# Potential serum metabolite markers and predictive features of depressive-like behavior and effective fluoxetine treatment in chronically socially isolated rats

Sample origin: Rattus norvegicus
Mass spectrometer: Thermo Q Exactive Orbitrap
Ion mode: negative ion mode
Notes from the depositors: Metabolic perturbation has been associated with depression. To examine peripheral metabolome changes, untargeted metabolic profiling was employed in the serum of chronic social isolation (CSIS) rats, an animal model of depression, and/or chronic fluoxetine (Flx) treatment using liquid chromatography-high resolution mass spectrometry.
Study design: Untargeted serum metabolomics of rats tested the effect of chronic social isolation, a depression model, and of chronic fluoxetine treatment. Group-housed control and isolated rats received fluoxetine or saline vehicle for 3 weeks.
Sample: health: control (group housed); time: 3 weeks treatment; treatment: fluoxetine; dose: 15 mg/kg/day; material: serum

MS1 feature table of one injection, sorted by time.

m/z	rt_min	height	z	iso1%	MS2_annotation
65.435	11.58	1.4e6	-	-
793.362	11.58	1.4e6	2	129
454.927	11.58	1.1e6	-	-
731.881	11.58	7.2e5	1	19
80.544	11.58	7.2e5	-	-
765.875	11.58	7.0e5	1	19
670.901	11.58	6.6e5	-	-
112.982	11.58	6.4e5	-	-
663.893	11.58	5.8e5	-	-
146.047	11.74	8.4e6	-	-
236.016	11.74	6.8e6	-	-
304.003	11.74	4.2e6	-	-
371.990	11.74	3.4e6	-	-
168.029	11.74	3.2e6	-	-
214.034	11.74	2.6e6	-	-
439.978	11.74	2.6e6	-	-
507.965	11.74	2.5e6	-	-
575.953	11.74	2.0e6	-	-
643.940	11.74	2.0e6	-	-
779.916	11.74	1.6e6	-	-
711.928	11.74	1.6e6	-	-
718.401	11.74	1.1e6	-	-
752.395	11.74	9.3e5	-	-
650.413	11.74	8.9e5	-	-
786.388	11.74	7.5e5	-	-
91.004	11.79	1.5e6	-	-
688.962	11.90	8.5e5	-	-
349.024	11.96	8.2e6	1	9
417.012	11.96	5.4e6	1	10
225.062	11.96	4.4e6	1	9
484.999	11.96	3.3e6	-	-
517.075	11.96	2.5e6	-	-
552.986	11.96	2.1e6	-	-
585.062	11.96	1.7e6	-	-
620.974	11.96	1.3e6	-	-
189.089	11.96	6.3e5	-	-
145.063	12.01	2.5e8	1	6
213.050	12.01	4.9e7	1	6
313.113	12.01	3.6e7	-	-
89.025	12.01	3.6e7	1	3
127.053	12.01	1.9e7	1	5
128.037	12.01	1.1e7	1	4
281.037	12.01	1.1e7	1	7
381.100	12.01	1.0e7	-	-
449.088	12.01	3.8e6	1	11
146.060	12.01	2.0e6	-	-
91.004	12.01	1.8e6	-	-
257.076	12.01	1.0e6	-	-
92.035	12.01	9.2e5	-	-
164.040	12.06	4.6e6	-	-
232.026	12.06	1.4e6	1	8
87.009	12.06	1.4e6	-	-
89.025	12.17	3.5e7	1	3
104.036	12.17	2.4e7	1	8
199.034	12.17	2.8e6	1	6
104.036	12.22	5.5e7	1	3
131.047	12.22	3.1e7	1	3
172.024	12.22	6.1e6	1	4
231.060	12.22	5.0e6	-	-
258.071	12.22	3.4e6	-	-
74.025	12.22	3.1e6	1	3
108.044	12.22	2.7e6	-	-
113.037	12.22	2.6e6	-	-
135.031	12.22	2.4e6	1	5
188.105	12.22	1.8e6	-	-
87.009	12.22	1.4e6	-	-
114.021	12.22	1.2e6	-	-
285.082	12.22	8.3e5	-	-
145.099	12.22	6.8e5	-	-
148.063	12.22	6.6e5	-	-
137.042	12.33	9.9e5	-	-
89.025	12.44	3.2e7	-	-
91.004	12.61	1.6e6	-	-
203.068	12.67	3.2e6	1	8
185.057	12.67	1.1e6	1	7
92.035	12.67	9.8e5	-	-
89.025	12.72	3.6e7	1	3
195.052	12.72	1.7e6	1	7	C6H11O7-
165.041	12.72	9.5e5	1	5
133.015	12.72	6.2e5	1	7
131.084	12.78	4.6e7	1	6
174.089	12.78	3.8e7	1	7
349.184	12.78	4.2e6	-	-
242.076	12.78	2.4e6	1	7
371.166	12.78	1.3e6	-	-
147.031	12.78	6.0e5	-	-	C5H7O5-
632.205	12.94	5.8e5	1	27
89.025	13.00	3.4e7	1	3
91.004	13.00	1.8e6	-	-
92.035	13.00	9.7e5	-	-
274.105	13.05	4.5e6	1	9
214.049	13.05	1.4e6	1	5	C5H13NO6P-
91.004	13.33	1.7e6	-	-
89.025	13.38	3.0e7	-	-
253.050	13.38	2.2e6	1	7
89.025	13.50	3.4e7	-	-
580.279	13.50	6.1e5	2	60
630.803	13.61	3.4e6	2	60
775.362	13.66	8.2e5	2	81
90.028	13.94	9.9e5	-	-
302.101	14.00	7.4e6	1	10	C9H21NO8P-
242.080	14.00	2.7e6	1	6
90.028	14.05	1.1e6	-	-
92.035	14.05	9.7e5	-	-
91.004	14.33	1.7e6	-	-
87.009	14.33	1.2e6	-	-
90.028	14.61	1.1e6	-	-
92.035	14.61	9.7e5	-	-
87.009	14.77	1.1e6	-	-
87.009	15.05	1.2e6	-	-
112.939	15.05	1.1e6	-	-
89.025	15.10	3.1e7	-	-
158.980	15.10	1.2e6	1	2
92.035	15.10	9.6e5	-	-
91.004	15.32	1.9e6	-	-
92.035	15.32	1.0e6	-	-
87.009	15.38	1.2e6	-	-
186.126	15.38	1.1e6	1	8
90.028	15.38	1.1e6	-	-
96.961	15.82	1.2e6	-	-
61.988	15.88	6.8e5	-	-
61.988	16.04	6.0e5	-	-
154.063	16.15	7.3e7	1	7
89.025	16.15	3.6e7	1	3
163.074	16.15	1.1e7	-	-
309.132	16.15	1.7e6	1	11	C12H17N6O4-
87.009	16.15	1.3e6	-	-
92.035	16.15	1.1e6	-	-
110.074	16.15	9.7e5	1	4
155.060	16.15	7.4e5	1	5
331.114	16.15	6.5e5	1	14
89.025	16.37	3.2e7	-	-
92.035	16.42	1.2e6	-	-
173.105	16.48	6.6e7	1	6
131.084	16.48	2.3e7	1	5
183.113	16.48	3.3e6	-	-
91.004	16.48	2.1e6	-	-
347.216	16.48	1.8e6	-	-
156.079	16.48	1.7e6	1	6
219.110	16.48	1.2e6	1	8
393.221	16.48	1.1e6	1	13
174.103	16.48	1.0e6	1	5
567.333	16.48	9.6e5	1	21
138.095	16.48	7.6e5	-	-
241.092	16.48	7.4e5	1	8
168.079	16.64	3.6e6	1	8
91.004	16.64	2.1e6	-	-
89.025	16.86	3.4e7	1	3
92.035	16.86	1.2e6	-	-
145.099	16.92	8.7e6	1	7
87.009	16.92	1.2e6	-	-
87.009	17.19	1.1e6	-	-
90.028	17.19	9.8e5	-	-
89.025	17.25	3.3e7	1	3
131.084	17.30	9.7e5	1	5
89.025	17.36	3.3e7	1	3
92.035	17.36	1.2e6	-	-
91.004	17.58	2.2e6	-	-
92.035	18.08	1.2e6	-	-
307.151	18.13	1.3e6	1	12	C12H23N2O7-
90.028	18.41	1.1e6	-	-
91.004	18.52	1.9e6	-	-
89.025	18.91	2.9e7	-	-
91.004	18.91	2.4e6	-	-
89.025	19.07	3.1e7	1	3
112.987	19.07	2.5e6	-	-
87.009	19.07	1.1e6	-	-
91.004	19.13	2.2e6	-	-
92.035	19.13	1.2e6	-	-
89.025	19.46	3.1e7	1	3
90.028	19.51	1.0e6	-	-
92.035	19.73	1.3e6	-	-
87.009	19.85	1.0e6	-	-
89.025	19.90	2.8e7	-	-
92.035	19.90	1.2e6	-	-
91.004	20.01	1.8e6	-	-
89.025	20.12	2.9e7	-	-
174.957	20.12	4.4e6	1	3
87.009	20.45	1.0e6	-	-
89.025	20.67	2.8e7	-	-
92.035	20.67	1.3e6	-	-
91.004	20.73	2.4e6	-	-
90.028	20.84	1.0e6	-	-
89.025	21.00	2.9e7	-	-
92.035	21.00	1.2e6	-	-
87.009	21.00	1.1e6	-	-
91.004	21.06	2.2e6	-	-
89.025	21.12	2.7e7	1	3
190.929	21.12	8.7e5	-	-
92.035	21.50	1.2e6	-	-
91.004	21.56	2.1e6	-	-
89.025	21.67	2.5e7	-	-
132.869	21.72	5.9e5	-	-
89.025	21.78	2.7e7	-	-
87.009	22.06	1.1e6	-	-
91.004	22.11	2.2e6	-	-
90.028	22.11	9.7e5	-	-
92.035	22.34	1.2e6	-	-
89.025	22.50	2.8e7	1	3
91.004	22.50	2.4e6	-	-
